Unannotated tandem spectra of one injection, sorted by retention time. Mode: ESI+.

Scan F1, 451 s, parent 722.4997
132.0897,6
383.1534,6
439.2046,48
440.2097,10
441.2022,7
495.2654,72
496.2734,23
497.2701,10
551.3314,36
552.3271,14
607.3911,44
608.3948,24
622.4593,8
663.4528,21
664.4430,9
685.4358,100
686.4388,8
687.4268,8

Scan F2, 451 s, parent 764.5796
102.1285,100
103.1279,13
359.0270,10
432.2416,10
439.1928,6
440.2248,10
495.2695,9
496.2718,7
607.3964,7
663.4617,5
725.3785,6
726.3961,7

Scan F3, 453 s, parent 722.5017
327.0786,7
381.2588,7
383.1353,10
439.1991,46
440.2049,25
495.2673,74
496.2674,20
497.2746,6
551.3331,40
552.3308,21
553.3426,6
607.3940,45
608.3978,32
609.3883,6
663.4547,16
685.4396,100
686.4303,22
703.4263,6

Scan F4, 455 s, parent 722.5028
363.1681,3
383.1386,4
384.1588,6
387.1937,4
439.1998,22
440.2122,7
495.2683,31
496.2703,8
551.3283,25
552.3215,9
607.3887,32
608.4008,12
627.3695,4
663.4646,12
664.4775,8
684.9362,3
685.4393,100
686.4369,6

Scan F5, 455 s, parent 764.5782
101.8843,5
102.1278,100
321.2719,10
413.0343,8
439.1885,7
496.2739,10
607.4108,11
608.3733,11
609.3956,9
725.3672,16
726.4019,13

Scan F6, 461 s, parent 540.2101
116.0506,32
126.1286,10
153.0092,9
172.1175,100
173.1197,6
175.1046,10
256.2534,9
271.0415,9
283.1578,8
335.1172,6
371.1535,10
372.0199,7
395.2824,8
469.2270,7
536.8217,8
537.3930,8
538.3996,4

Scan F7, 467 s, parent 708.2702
299.0189,8
317.0356,11
335.0392,11
367.0664,6
383.0804,14
433.1154,19
434.1220,8
477.1552,7
552.8156,7
595.1379,8
596.1185,8
651.2067,22
652.2078,8
653.1993,7
667.2336,100
668.2352,31
669.2285,42
670.2218,7

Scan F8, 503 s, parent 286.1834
146.0590,11
147.0622,34
148.0765,9
159.0643,9
175.0560,24
183.0816,8
186.0528,100
187.0576,10
188.0698,12
189.0721,8
198.0905,6
200.0778,9
227.0880,14
240.2290,19
284.3465,5

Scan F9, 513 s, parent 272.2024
132.9559,4
146.0513,5
159.0679,19
160.0762,9
172.0774,29
173.0882,4
174.0875,11
175.0530,6
184.0695,9
186.0894,12
187.0965,8
188.8968,7
198.0928,13
242.1309,5
270.1801,16
272.2003,100

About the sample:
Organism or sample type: Pseudomonas aeruginosa
Instrument: microTOF LC
Strain: PA14
Extract: ethyl acetate/methanol
Genotype: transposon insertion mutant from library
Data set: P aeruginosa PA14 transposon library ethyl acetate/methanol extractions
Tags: proteomics
Accession: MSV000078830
